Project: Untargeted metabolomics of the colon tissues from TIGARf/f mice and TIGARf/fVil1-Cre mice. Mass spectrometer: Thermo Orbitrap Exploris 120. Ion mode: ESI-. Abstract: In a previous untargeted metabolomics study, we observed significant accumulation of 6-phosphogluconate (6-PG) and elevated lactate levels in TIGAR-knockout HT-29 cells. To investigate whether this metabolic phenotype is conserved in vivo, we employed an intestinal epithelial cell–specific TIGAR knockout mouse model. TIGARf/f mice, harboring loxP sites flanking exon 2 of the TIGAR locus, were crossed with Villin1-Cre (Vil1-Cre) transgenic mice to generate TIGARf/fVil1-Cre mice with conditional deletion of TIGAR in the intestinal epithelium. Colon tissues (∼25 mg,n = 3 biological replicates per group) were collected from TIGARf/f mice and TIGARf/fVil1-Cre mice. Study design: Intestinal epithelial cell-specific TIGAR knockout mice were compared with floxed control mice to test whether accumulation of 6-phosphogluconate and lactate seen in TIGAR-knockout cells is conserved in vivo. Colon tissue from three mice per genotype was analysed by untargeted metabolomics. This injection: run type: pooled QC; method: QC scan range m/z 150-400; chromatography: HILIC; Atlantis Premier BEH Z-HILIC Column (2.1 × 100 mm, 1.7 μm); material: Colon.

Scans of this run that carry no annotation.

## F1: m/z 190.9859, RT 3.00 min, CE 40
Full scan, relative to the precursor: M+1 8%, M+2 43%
50.099 90
52.025 100
63.489 91
86.713 97

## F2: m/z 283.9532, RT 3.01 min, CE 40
61.988 10
119.947 7
201.072 35
202.079 100
203.087 88

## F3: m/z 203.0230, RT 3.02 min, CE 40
59.014 53
150.998 9
174.994 9
201.071 100
203.025 10

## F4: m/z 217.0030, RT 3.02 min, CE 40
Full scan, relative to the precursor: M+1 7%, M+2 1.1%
59.014 20
60.017 9
70.079 3
114.957 4
175.996 7
201.072 27
202.079 86
203.087 100

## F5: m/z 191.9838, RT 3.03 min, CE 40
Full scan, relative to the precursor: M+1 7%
53.499 90
56.246 91
59.014 100
62.310 75

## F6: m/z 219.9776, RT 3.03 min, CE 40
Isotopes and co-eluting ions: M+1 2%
61.988 46
127.091 4
201.072 36
202.079 100
203.049 6
203.087 100

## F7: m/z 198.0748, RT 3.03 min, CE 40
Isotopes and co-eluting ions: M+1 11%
55.424 9
113.402 9
116.072 100
122.094 9
153.664 9

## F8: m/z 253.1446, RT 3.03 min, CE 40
85.042 3
89.024 4
201.072 48
202.079 100
203.053 4
203.087 99

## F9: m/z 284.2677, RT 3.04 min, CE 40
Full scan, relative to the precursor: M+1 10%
61.988 13
153.998 4
201.071 46
202.079 95
203.087 100
284.268 21

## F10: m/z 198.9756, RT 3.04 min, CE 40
75.876 81
116.071 100
116.972 92
154.065 91

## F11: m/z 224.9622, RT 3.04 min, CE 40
59.014 4
65.060 4
81.877 4
108.991 7
139.984 19
159.162 4
201.071 42
202.079 100
203.087 93

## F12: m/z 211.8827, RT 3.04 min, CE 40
50.977 4
126.905 24
200.133 4
201.071 42
202.079 100
203.087 98

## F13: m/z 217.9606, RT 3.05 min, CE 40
59.014 19
60.017 10
108.125 3
201.071 43
202.079 96
203.087 100

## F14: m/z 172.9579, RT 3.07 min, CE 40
65.269 46
73.824 52
91.741 61
108.991 100
111.749 49
130.092 57

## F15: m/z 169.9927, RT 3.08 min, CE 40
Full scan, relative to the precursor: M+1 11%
53.987 87
54.387 100
102.062 93

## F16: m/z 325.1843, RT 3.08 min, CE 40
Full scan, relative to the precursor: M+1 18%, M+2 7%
144.902 3
183.012 7
201.072 43
202.079 100
203.087 97
225.761 3
282.188 3
325.184 16

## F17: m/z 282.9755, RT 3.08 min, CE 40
59.014 9
94.929 4
118.969 7
201.026 9
201.071 47
202.079 100
203.087 100

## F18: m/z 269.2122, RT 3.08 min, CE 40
92.988 3
201.072 44
202.079 97
202.103 5
203.087 100
269.214 6

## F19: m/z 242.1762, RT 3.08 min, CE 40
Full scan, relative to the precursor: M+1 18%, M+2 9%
61.988 6
62.996 3
66.938 3
201.072 38
202.056 2
202.079 100
203.087 94
242.178 4

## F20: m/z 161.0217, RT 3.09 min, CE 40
79.556 21
116.919 22
116.928 100

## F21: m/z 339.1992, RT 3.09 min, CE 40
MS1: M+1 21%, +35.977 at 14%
54.059 3
87.022 3
92.928 6
183.013 4
201.072 50
202.079 100
202.977 4
203.087 100
212.886 3
339.200 20

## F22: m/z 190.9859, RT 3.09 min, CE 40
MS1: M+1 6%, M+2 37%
51.656 86
52.619 76
85.278 100
95.795 85
121.848 86
156.072 88

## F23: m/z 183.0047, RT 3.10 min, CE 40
71.873 25
83.025 34
103.428 25
183.005 100

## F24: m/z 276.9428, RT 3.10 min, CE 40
176.929 5
201.072 37
202.056 3
202.079 97
203.052 3
203.087 100

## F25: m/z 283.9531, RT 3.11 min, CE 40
61.988 11
166.160 4
201.071 45
202.056 6
202.079 92
203.087 100

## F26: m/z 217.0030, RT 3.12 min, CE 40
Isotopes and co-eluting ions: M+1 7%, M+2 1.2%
59.014 17
60.017 10
63.887 3
100.877 3
101.880 3
175.996 3
198.151 3
201.072 35
202.056 2
202.079 96
203.087 100
214.861 3

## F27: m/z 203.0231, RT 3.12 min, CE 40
59.014 35
192.948 7
201.071 100

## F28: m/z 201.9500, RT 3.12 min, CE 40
52.979 17
59.014 100
60.017 20
61.988 41
72.883 18
99.054 15
116.929 26

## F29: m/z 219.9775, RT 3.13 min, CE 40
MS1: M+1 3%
61.988 29
167.986 3
201.072 41
202.079 100
203.087 96

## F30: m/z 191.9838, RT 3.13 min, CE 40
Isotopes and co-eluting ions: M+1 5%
59.014 100
73.758 67
79.552 74
97.387 76
102.272 69

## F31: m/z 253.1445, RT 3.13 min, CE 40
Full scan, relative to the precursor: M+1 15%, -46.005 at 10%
96.109 3
167.153 3
201.072 38
202.079 87
203.087 100
219.080 3

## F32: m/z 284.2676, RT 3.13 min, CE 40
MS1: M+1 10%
61.988 8
86.010 3
98.124 3
119.948 4
201.072 38
202.079 94
203.052 4
203.087 100
284.268 11

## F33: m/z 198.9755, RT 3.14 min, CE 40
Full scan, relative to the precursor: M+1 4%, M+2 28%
63.638 82
75.678 93
89.338 87
141.664 83
143.611 86
167.593 100

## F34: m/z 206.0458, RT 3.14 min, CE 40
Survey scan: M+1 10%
147.033 5
160.041 3
162.056 26
201.071 37
202.079 92
202.979 4
203.087 100
206.046 6

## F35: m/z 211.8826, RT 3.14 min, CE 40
61.989 4
108.050 3
126.905 25
201.072 32
202.056 2
202.079 92
202.980 5
203.087 100

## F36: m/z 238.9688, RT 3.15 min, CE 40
59.014 13
61.989 4
201.072 44
202.079 100
203.051 4
203.087 99
223.028 4

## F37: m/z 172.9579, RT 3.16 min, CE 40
59.014 100
72.745 61
81.343 57
108.991 88
125.967 56
145.251 58

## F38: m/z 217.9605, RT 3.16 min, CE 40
59.014 15
60.017 7
113.152 3
114.958 3
124.027 3
175.996 5
201.072 38
202.079 85
203.087 100

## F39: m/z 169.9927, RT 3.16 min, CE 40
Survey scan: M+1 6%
67.380 100
85.005 90
100.770 86
101.998 86
130.263 78
152.337 78

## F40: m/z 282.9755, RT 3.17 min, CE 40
135.898 3
201.072 45
202.079 100
203.087 92

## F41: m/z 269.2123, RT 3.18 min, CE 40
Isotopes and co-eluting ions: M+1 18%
178.226 2
201.072 38
202.079 92
202.979 4
203.087 100
269.213 4

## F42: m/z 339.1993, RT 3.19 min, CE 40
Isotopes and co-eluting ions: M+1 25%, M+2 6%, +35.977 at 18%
58.019 2
92.928 4
183.012 7
201.071 40
202.079 91
203.087 100
315.109 2
339.200 11

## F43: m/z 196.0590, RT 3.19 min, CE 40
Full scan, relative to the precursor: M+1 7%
61.988 11
76.874 10
114.056 100
124.090 10

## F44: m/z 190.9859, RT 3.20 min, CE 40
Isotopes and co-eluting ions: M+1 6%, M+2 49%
56.075 83
91.088 80
119.964 100
131.868 95

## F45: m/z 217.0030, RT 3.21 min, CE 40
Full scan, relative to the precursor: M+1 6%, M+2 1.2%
59.014 13
60.017 5
73.883 2
175.997 3
201.072 40
202.079 92
203.087 100

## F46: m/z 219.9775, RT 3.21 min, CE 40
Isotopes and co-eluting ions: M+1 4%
61.988 24
73.899 3
201.072 41
202.079 97
203.087 100

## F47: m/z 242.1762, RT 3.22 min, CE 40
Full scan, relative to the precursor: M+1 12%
61.988 3
107.891 3
201.072 43
202.057 2
202.079 92
202.978 3
203.031 2
203.087 100

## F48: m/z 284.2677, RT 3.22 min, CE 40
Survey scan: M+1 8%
61.988 8
70.901 3
119.947 6
201.072 42
202.079 99
203.088 100
284.270 16

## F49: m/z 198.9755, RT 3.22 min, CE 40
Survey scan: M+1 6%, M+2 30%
50.872 64
51.601 70
66.194 80
66.556 72
116.972 100
159.285 71
164.357 80

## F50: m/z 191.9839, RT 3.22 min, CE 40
54.431 97
60.038 100
66.842 80
86.902 90
109.327 88
175.398 88

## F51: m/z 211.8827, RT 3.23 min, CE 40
126.905 20
201.072 36
202.079 100
202.979 4
203.087 99

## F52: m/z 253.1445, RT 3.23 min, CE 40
201.072 40
202.079 100
202.103 5
203.087 94
209.155 3

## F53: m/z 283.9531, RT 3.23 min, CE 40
61.988 6
65.923 3
73.982 3
116.122 3
119.947 4
201.071 38
202.079 85
202.977 4
203.087 100
217.134 3

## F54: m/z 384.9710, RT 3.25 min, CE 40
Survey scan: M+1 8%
190.883 3
201.072 41
202.079 100
203.087 93
350.796 3

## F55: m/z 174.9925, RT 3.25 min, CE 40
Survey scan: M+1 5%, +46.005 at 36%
51.119 76
59.014 67
81.568 61
83.671 60
85.925 63
108.991 100
113.776 67

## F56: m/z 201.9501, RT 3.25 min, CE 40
59.014 100
116.929 33
178.224 21

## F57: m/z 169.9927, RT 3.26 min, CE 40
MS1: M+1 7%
63.527 100
78.026 100
81.215 99

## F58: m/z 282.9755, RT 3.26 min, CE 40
59.014 5
97.131 3
118.970 8
198.891 3
201.025 6
201.072 37
202.079 87
203.087 100

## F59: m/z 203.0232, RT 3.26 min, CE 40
59.014 51
201.071 100

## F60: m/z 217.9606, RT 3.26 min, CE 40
59.014 15
60.017 9
174.994 3
175.996 3
201.071 36
202.058 3
202.079 88
203.087 100

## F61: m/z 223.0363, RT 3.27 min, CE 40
59.014 100
61.988 6
141.017 33
180.032 9
201.072 37
202.079 95
203.087 83

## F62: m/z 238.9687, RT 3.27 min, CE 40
59.014 10
61.989 3
201.072 36
202.079 100
202.979 4
203.053 4
203.087 94
223.029 6

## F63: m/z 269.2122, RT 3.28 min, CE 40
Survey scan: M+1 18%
114.860 3
124.904 3
142.844 3
201.072 43
202.079 100
202.980 3
203.087 96
213.873 3
269.214 5

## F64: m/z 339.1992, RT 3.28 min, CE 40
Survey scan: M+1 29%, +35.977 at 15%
92.928 8
116.974 3
183.013 9
201.072 46
202.056 2
202.079 93
202.977 3
203.087 100
339.201 9

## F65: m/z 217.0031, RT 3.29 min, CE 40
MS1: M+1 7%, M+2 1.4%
59.014 17
60.017 9
73.017 3
115.973 3
175.997 3
201.072 35
202.079 100
203.087 92

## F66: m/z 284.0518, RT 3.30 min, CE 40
61.989 5
62.903 4
70.910 3
115.912 3
119.947 7
201.072 42
202.027 3
202.051 9
202.079 100
203.052 5
203.087 100

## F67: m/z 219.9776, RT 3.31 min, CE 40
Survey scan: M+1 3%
61.988 27
81.992 3
201.072 50
202.054 4
202.079 100
203.087 97

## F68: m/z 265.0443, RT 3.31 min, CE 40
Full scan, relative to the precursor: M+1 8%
61.988 12
115.088 3
201.071 43
202.079 97
203.051 4
203.087 100
224.214 3

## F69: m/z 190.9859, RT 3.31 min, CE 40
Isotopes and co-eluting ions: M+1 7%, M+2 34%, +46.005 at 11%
68.532 72
70.310 97
72.221 78
131.973 100
142.282 100
153.722 81

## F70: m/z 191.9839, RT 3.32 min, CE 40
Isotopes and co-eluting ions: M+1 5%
52.244 99
53.367 90
68.954 92
76.788 86
86.844 96
101.195 100
125.112 82

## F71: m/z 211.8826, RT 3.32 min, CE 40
73.892 3
126.905 19
201.071 36
202.079 94
203.087 100

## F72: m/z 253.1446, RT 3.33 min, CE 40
122.939 3
128.099 3
201.072 33
202.079 90
203.087 100

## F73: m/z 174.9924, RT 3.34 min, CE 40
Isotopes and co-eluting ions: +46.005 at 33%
81.866 100
95.232 87

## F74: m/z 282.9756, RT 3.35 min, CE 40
59.014 5
174.057 3
200.954 4
200.983 2
201.027 5
201.071 32
202.056 6
202.079 89
203.087 100
